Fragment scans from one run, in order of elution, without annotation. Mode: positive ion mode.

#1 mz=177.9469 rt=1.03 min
strong (>30%): 101.002
medium (5-30%): 89.976 97.993 102.006 107.000 107.997 116.005 117.001 134.956 136.999 140.964 141.032 146.009 150.018 158.001 158.963 159.120 162.973

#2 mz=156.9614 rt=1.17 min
strong (>30%): 97.994 106.999 116.005 137.001 146.006
medium (5-30%): 107.997 108.997 113.962 116.974 117.003 118.001 124.973 125.011 133.032 133.979 137.998 139.037 147.004

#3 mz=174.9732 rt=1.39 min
strong (>30%): 106.999 116.005 137.001 146.006 156.962
medium (5-30%): 90.987 97.994 98.991 107.997 117.001 125.010 129.997 132.002 134.031 147.005 148.938 158.008 174.971

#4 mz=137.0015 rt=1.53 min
strong (>30%): 106.999 116.004
medium (5-30%): 91.965 97.994 99.991 106.030 106.946 107.959 109.991 115.984 116.149 116.968 118.959 120.001 120.079 125.012 133.980 135.042

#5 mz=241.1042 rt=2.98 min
strong (>30%): 162.974 241.104
medium (5-30%): 149.027 180.984 207.105 239.159
weak (<5%): 109.064 111.115 127.034 135.982 139.035 161.006 161.095 165.069 179.074 181.048 183.989 197.906

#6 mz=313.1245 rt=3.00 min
strong (>30%): 313.125
medium (5-30%): 121.031 127.036 209.078 213.072 230.139 235.132 261.068 266.125 277.936 278.902 289.928 293.058 294.074 294.967 297.267 301.292 311.252

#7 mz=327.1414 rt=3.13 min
strong (>30%): 327.140
medium (5-30%): 127.045 161.095 196.905 200.995 223.093 224.108 251.160 255.175 264.877 274.084 280.907 283.126 285.276 289.129 290.192 304.062 311.067

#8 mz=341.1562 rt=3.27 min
strong (>30%): 341.159
medium (5-30%): 101.007 123.079 135.058 142.124 160.094 207.148 230.124 231.097 237.109 240.236 240.980 245.013 259.114 278.119 310.980 326.147 339.045

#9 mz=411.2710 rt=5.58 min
strong (>30%): 411.271
medium (5-30%): 133.064 169.050 185.035 188.025 223.095 253.008 268.162 283.151 283.186 298.926 309.169 310.177 336.258 351.184 352.919 362.846 393.261

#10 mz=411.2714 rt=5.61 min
strong (>30%): 309.167 411.270
medium (5-30%): 156.037 169.046 188.036 205.090 208.956 240.133 268.165 300.263 310.169 312.892 316.868 317.202 336.253 351.237 371.160 392.373

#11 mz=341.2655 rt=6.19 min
strong (>30%): 341.267
medium (5-30%): 184.040 224.915 241.093 261.158 278.862 293.136 311.893 313.931 314.873 321.130 336.880 337.099 338.222 339.188
weak (<5%): 118.153 195.071 241.214

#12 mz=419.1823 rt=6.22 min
strong (>30%): 419.182
medium (5-30%): 149.019 206.115 258.928 289.125 314.845 318.220 329.892 342.887 350.884 354.827 356.862 357.983 359.914 401.154 416.258 416.327 417.217

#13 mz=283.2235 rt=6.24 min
strong (>30%): 283.225
medium (5-30%): 71.883 131.104 137.094 145.103 168.091 189.146 191.180 203.179 206.155 215.088 219.173 235.206 237.157 252.060 264.906 281.104 281.208

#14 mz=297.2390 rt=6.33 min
strong (>30%): 297.239
medium (5-30%): 214.916 231.207 263.233 277.219
weak (<5%): 95.087 156.974 158.964 180.077 196.071 222.118 249.214 252.917 255.958 257.250 258.278 278.171 280.917

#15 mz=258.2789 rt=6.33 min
strong (>30%): 258.278
medium (5-30%): 123.112 138.965 188.982 198.929 218.936 234.947 235.010 236.946 256.295

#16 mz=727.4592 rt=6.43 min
strong (>30%): 727.456
medium (5-30%): 199.098 221.048 259.165 288.929 301.136 301.162 337.114 352.887 451.307 454.174 482.814 518.770 559.076 638.732 642.384 676.914

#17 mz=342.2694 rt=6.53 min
strong (>30%): 251.144 342.270
medium (5-30%): 217.043 228.084 246.226 248.938 255.067 298.033 312.902 319.119 324.094

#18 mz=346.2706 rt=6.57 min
strong (>30%): 346.269
medium (5-30%): 129.983 135.057 136.033 179.100 191.064 213.119 249.145 274.182 284.088 302.883 306.130 313.245 318.148 326.873 331.260 342.257 344.314

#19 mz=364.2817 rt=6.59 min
strong (>30%): 193.143 222.146 364.282
medium (5-30%): 164.106 192.135 194.148 208.130 223.153 262.177 346.271 347.273
weak (<5%): 123.073 150.088 158.964 176.119 210.143 236.162 362.257

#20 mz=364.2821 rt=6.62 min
strong (>30%): 193.144 364.282
medium (5-30%): 150.088 158.961 164.105 177.128 192.137 194.150 208.131 211.146 222.147 226.949 262.174 286.312 304.258 319.276 346.268 362.258

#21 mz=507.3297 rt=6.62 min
strong (>30%): 507.328
medium (5-30%): 150.093 171.065 232.087 260.117 263.125 306.925
weak (<5%): 135.079 156.075 178.935 183.099 227.117 243.119 259.124 301.136 345.172 397.900 419.171

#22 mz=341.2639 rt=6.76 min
strong (>30%): 341.265
medium (5-30%): 111.081 135.052 166.061 168.109 173.202 188.075 214.176 240.226 292.897 298.916 301.250 301.686 303.015 324.890 338.339 338.918 339.242

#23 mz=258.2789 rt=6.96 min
strong (>30%): 258.279
medium (5-30%): 113.130 123.115 130.069 159.068 162.977 178.986 181.088 204.131 216.036 218.932 220.978 234.957 236.952 248.138 256.257
weak (<5%): 190.979 193.936

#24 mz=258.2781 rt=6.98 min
strong (>30%): 258.279
medium (5-30%): 127.120 138.100 163.150 179.111 191.001 201.167 202.989 211.206 212.058 218.928 233.990 234.943 236.092 250.936 254.962 256.265
weak (<5%): 200.919

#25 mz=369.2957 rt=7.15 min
strong (>30%): 369.297
medium (5-30%): 123.117 212.890 213.123 214.922 234.050 254.915 270.229 296.088 301.213 329.116 329.170 343.946 346.909 352.133 353.232 367.192 367.282

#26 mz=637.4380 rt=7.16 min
strong (>30%): 311.257 312.257
medium (5-30%): 220.939 287.895 288.933 333.205 347.220 349.189 355.279 364.170 386.815 459.211 505.171 525.780 527.840 635.322
weak (<5%): 314.111 360.242

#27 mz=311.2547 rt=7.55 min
strong (>30%): 311.255
medium (5-30%): 163.089 309.133
weak (<5%): 154.060 198.099 201.006 213.829 218.861 225.160 233.083 233.116 235.132 242.923 287.692 288.155 290.932 291.261 309.226

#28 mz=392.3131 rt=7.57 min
strong (>30%): 221.175 392.314
medium (5-30%): 236.161 250.177 290.207 374.301 375.301
weak (<5%): 164.104 177.124 178.123 179.130 206.150 220.168 222.183 249.207 251.182 291.212 347.305

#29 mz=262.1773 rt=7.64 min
strong (>30%): 262.178
weak (<5%): 131.006 134.942 159.123 169.107 180.987 181.158 182.838 182.916 210.926 212.104 218.936 221.973 236.949 245.942 260.126 260.198 260.240

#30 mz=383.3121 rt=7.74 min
strong (>30%): 383.315
medium (5-30%): 165.062 177.162 184.857 301.772 313.160 317.117 317.286 323.693 327.151 341.069 341.205 344.906 352.776 362.005 367.280 376.835 381.661

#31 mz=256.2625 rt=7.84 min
strong (>30%): 256.264
weak (<5%): 161.130 162.853 172.172 173.968 178.896 191.133 199.967 205.008 207.110 226.039 231.015 231.064 233.144 244.147 254.127 254.175 254.245

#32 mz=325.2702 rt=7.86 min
strong (>30%): 325.271
medium (5-30%): 169.125 173.095 183.833 269.298 279.262 280.944 283.274 284.904 286.276 286.312 295.294 298.934 323.142 323.210

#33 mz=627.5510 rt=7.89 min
strong (>30%): 325.271 326.271
medium (5-30%): 226.944 230.940 288.922 289.217 289.918 295.071 327.283 327.925 328.242 415.207 424.903 492.891 556.867 563.325 583.335 599.462

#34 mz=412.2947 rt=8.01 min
strong (>30%): 376.318
medium (5-30%): 377.320 378.318 412.296
weak (<5%): 175.109 210.960 215.091 269.239 275.103 288.919 300.201 303.236 345.235 347.190 376.383 387.249 387.962 405.254

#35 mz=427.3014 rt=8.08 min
strong (>30%): 427.302
medium (5-30%): 201.165 220.941 224.942 226.949 227.061 239.970 268.945 288.922 301.168 309.091 315.153 331.293 341.224 381.840 409.227 409.493 422.908

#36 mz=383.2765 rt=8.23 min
strong (>30%): 383.276
medium (5-30%): 105.071 144.100 178.954 219.076 227.961 265.217 265.243 314.856 315.156 319.215 365.136 368.391 381.183
weak (<5%): 183.094 273.139 344.252 355.994

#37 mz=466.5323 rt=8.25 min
strong (>30%): 466.534
medium (5-30%): 135.051 186.093 196.088 221.144 226.950 239.157 273.149 353.267 354.362 387.159 394.300 419.245 429.041 431.721 432.701 463.313 464.338

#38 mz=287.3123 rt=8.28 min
strong (>30%): 122.057 127.153 131.088 214.966 220.931 287.310
medium (5-30%): 113.070 127.070 218.091 228.229 250.026 258.157 259.175 269.304 285.183 285.277

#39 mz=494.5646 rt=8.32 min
strong (>30%): 494.565
medium (5-30%): 220.933 226.952 260.901 288.923 306.148 336.055 343.222 356.912 362.929 375.762 424.932 438.296 456.119 480.155 491.835 492.344
weak (<5%): 292.928

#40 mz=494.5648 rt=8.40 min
strong (>30%): 494.563
medium (5-30%): 158.965 221.138 226.947 243.287 288.920 331.213 350.164 356.909 393.300 424.899 460.265

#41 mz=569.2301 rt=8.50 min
strong (>30%): 569.228
medium (5-30%): 158.961 185.195 226.954 260.021 294.949 331.130 339.289 362.923 430.023 431.923 458.849 459.838 538.511 566.145
weak (<5%): 566.500

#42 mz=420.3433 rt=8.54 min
strong (>30%): 278.208 290.209 420.346
medium (5-30%): 136.075 145.943 207.159 220.174 249.203 266.233 288.202 291.213 325.206 346.290 350.902 353.247 376.712 402.325 417.295

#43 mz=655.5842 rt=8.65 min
strong (>30%): 339.286
medium (5-30%): 340.289 341.288
weak (<5%): 164.036 174.867 226.944 339.192 342.283 379.138 380.301 421.031 442.845 454.120 499.114 560.800 572.836 637.325 653.312

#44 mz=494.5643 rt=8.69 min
strong (>30%): 494.566
medium (5-30%): 288.923
weak (<5%): 179.114 181.050 222.035 223.170 242.282 242.914 292.911 302.866 326.183 339.289 344.396 349.081 353.292 421.048 430.894 446.139

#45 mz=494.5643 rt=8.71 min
strong (>30%): 494.565
medium (5-30%): 226.950 288.920 356.910
weak (<5%): 209.094 220.932 271.270 288.851 309.854 330.120 381.291 387.202 406.305 423.903 426.834 462.839 478.325 492.349

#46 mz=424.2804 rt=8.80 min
strong (>30%): 220.933 221.117 222.863 288.920 289.928 362.077 366.762 380.876 382.209 386.987 392.038 407.341
medium (5-30%): 237.149

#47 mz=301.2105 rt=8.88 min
strong (>30%): 301.209
medium (5-30%): 62.034 103.079 139.152 155.107 195.077 201.018 210.195 220.218 251.170 257.249 258.250 269.173 275.255 279.917 283.156 299.126 299.170

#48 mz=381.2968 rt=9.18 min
strong (>30%): 381.298
weak (<5%): 96.095 109.102 127.118 149.096 175.961 235.109 236.202 243.014 248.160 265.169 268.273 283.881 305.191 315.206 345.140 365.346 378.275

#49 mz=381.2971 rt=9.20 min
strong (>30%): 381.296
medium (5-30%): 109.100 128.118 170.876 189.168 313.202 325.881 339.920 365.343 373.293 378.243
weak (<5%): 107.086 158.969 164.105 165.093 313.167 341.191 378.793

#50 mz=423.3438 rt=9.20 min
strong (>30%): 423.346
medium (5-30%): 123.113 220.931 257.112 270.249 288.922 289.920 290.875 313.202 347.832 376.886 385.301 420.211 421.345

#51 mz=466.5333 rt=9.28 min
strong (>30%): 466.534
medium (5-30%): 242.289 270.314 464.416
weak (<5%): 131.088 138.081 159.078 163.074 207.139 214.250 249.243 348.252 351.255 423.325 425.141 428.360 431.340 445.371

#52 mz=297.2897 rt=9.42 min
strong (>30%): 256.262
medium (5-30%): 95.088 158.962 167.107 184.889 257.266 295.223
weak (<5%): 90.975 139.077 175.120 187.982 202.043 226.942 257.153 258.144 258.256 259.283 273.909

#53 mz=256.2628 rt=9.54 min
strong (>30%): 256.264
medium (5-30%): 213.149
weak (<5%): 95.093 109.112 113.060 137.131 139.987 170.019 195.161 195.909 205.142 205.923 232.072 233.016 237.145 238.257 241.072 242.056

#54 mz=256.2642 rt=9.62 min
strong (>30%): 256.264
medium (5-30%): 105.071 141.167 195.138 212.072 212.144 228.171 233.895 235.160
weak (<5%): 121.098 130.999 149.093 197.025 213.887 233.049

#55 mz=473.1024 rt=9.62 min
strong (>30%): 172.116 471.104 473.102
medium (5-30%): 116.052 162.000 174.128 180.922 187.169 218.076 286.033 288.926 345.275 395.375 441.702 453.861 469.158 471.335 471.463

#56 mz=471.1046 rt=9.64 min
strong (>30%): 471.105
medium (5-30%): 116.053 172.114 466.538 467.538 468.538
weak (<5%): 66.085 95.085 117.054 128.146 200.957 207.211 213.108 243.290 286.035 288.037 329.085 469.537

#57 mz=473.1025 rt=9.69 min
strong (>30%): 471.104 473.103
medium (5-30%): 116.052 172.114 226.951 288.037 323.217 395.157 470.358 471.324
weak (<5%): 268.941 269.046 292.986 336.943 359.216 397.154 450.192 464.313

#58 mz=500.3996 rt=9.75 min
strong (>30%): 226.951 362.920 500.397
medium (5-30%): 158.962 184.889 207.970 320.865 388.839 424.468 426.858 452.954 453.365 456.846 457.323 497.421 498.269

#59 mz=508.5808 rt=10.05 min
strong (>30%): 508.580
medium (5-30%): 158.970 226.954 373.154 471.098 476.295 505.310 506.468 506.550
weak (<5%): 270.314 282.273 320.867 397.241 447.371 449.791 467.298 472.121 493.551

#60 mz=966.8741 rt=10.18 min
strong (>30%): 494.562 495.296
medium (5-30%): 158.966 275.123 288.920 374.883 427.879 458.828 460.863 493.550 495.566 496.303 496.575 547.476 562.338 702.851 751.791 764.851

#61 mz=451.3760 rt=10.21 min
strong (>30%): 451.377
medium (5-30%): 140.115 145.098 158.963 190.988 228.227 229.229 244.982 284.290 322.320 339.351 413.271 413.353 419.751 432.288 448.388

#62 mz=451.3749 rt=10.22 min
strong (>30%): 451.375
medium (5-30%): 256.258 413.264
weak (<5%): 245.175 252.876 261.028 268.849 268.955 284.041 338.348 352.817 362.263 382.840 414.304 416.267 444.850 449.336 449.404

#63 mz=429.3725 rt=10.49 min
strong (>30%): 429.374
medium (5-30%): 158.963 226.951
weak (<5%): 123.115 144.091 157.099 161.130 175.113 197.129 201.128 226.890 227.951 232.186 235.096 271.208 297.342 362.919 427.304

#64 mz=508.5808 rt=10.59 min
strong (>30%): 508.580
medium (5-30%): 235.136 288.930 441.295 487.265
weak (<5%): 163.944 171.098 228.957 254.285 256.303 318.789 479.241 492.547 506.608

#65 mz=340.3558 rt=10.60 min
strong (>30%): 340.359
medium (5-30%): 190.902 338.342
weak (<5%): 121.100 205.076 279.298 296.331 298.311 304.309 321.312 338.275

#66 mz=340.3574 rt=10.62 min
strong (>30%): 340.357
medium (5-30%): 338.342
weak (<5%): 97.067 111.080 111.115 135.116 145.958 172.159 199.185 254.280 255.246 281.151 282.280 299.323 303.304 321.318 322.319 336.380

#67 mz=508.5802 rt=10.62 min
strong (>30%): 508.581
medium (5-30%): 306.898 506.575
weak (<5%): 184.890 186.881 204.954 256.293 273.844 293.116 307.899 344.869 346.772 372.171 439.326 441.294 443.394 451.350 465.379

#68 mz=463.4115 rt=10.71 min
strong (>30%): 461.398 463.414
weak (<5%): 158.967 226.951 228.904 270.976 299.072 346.787 388.747 396.988 397.277 406.651 423.152 424.219 448.400

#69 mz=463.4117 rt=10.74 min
strong (>30%): 461.396 463.412
weak (<5%): 124.055 153.986 158.965 226.951 246.773 267.130 288.716 347.276 362.933 381.770 403.346 408.213 445.904 457.081 459.159 460.291

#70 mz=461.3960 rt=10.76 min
strong (>30%): 461.397
medium (5-30%): 226.952
weak (<5%): 158.963 159.970 185.057 206.993 226.980 227.958 290.956 322.866 329.242 349.907 391.195 397.420 430.913 458.331 459.330 459.736

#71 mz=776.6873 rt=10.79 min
strong (>30%): 776.688
medium (5-30%): 90.977 226.951 290.284 303.136 344.322 362.928 368.761 369.128 411.901 433.936 441.301 469.927 517.135 522.604 582.854 643.838 773.594

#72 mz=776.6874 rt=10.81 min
strong (>30%): 776.689
medium (5-30%): 158.970 163.000 214.167 226.947 264.266 265.279 284.850 335.158 352.884 394.161 414.267 417.221 441.299 540.823 695.403 704.883 740.493

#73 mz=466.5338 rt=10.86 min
strong (>30%): 466.534
medium (5-30%): 158.962 242.276 464.406
weak (<5%): 107.969 156.137 165.037 184.881 194.003 226.941 294.935 332.819 376.024 430.898 462.402 463.413

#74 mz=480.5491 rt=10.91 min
strong (>30%): 441.296 480.550
medium (5-30%): 116.053 213.016 226.949 255.284 436.507 437.839 439.135 442.309 464.516 478.802
weak (<5%): 158.965 172.111 248.945 445.052 477.318

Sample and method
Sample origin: Cyanobacteria
Acquired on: maXis
Preparation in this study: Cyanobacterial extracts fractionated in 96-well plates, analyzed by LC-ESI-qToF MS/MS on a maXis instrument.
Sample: method: LC-ESI-qToF MS/MS, maXis
Project: Cyanobacteria
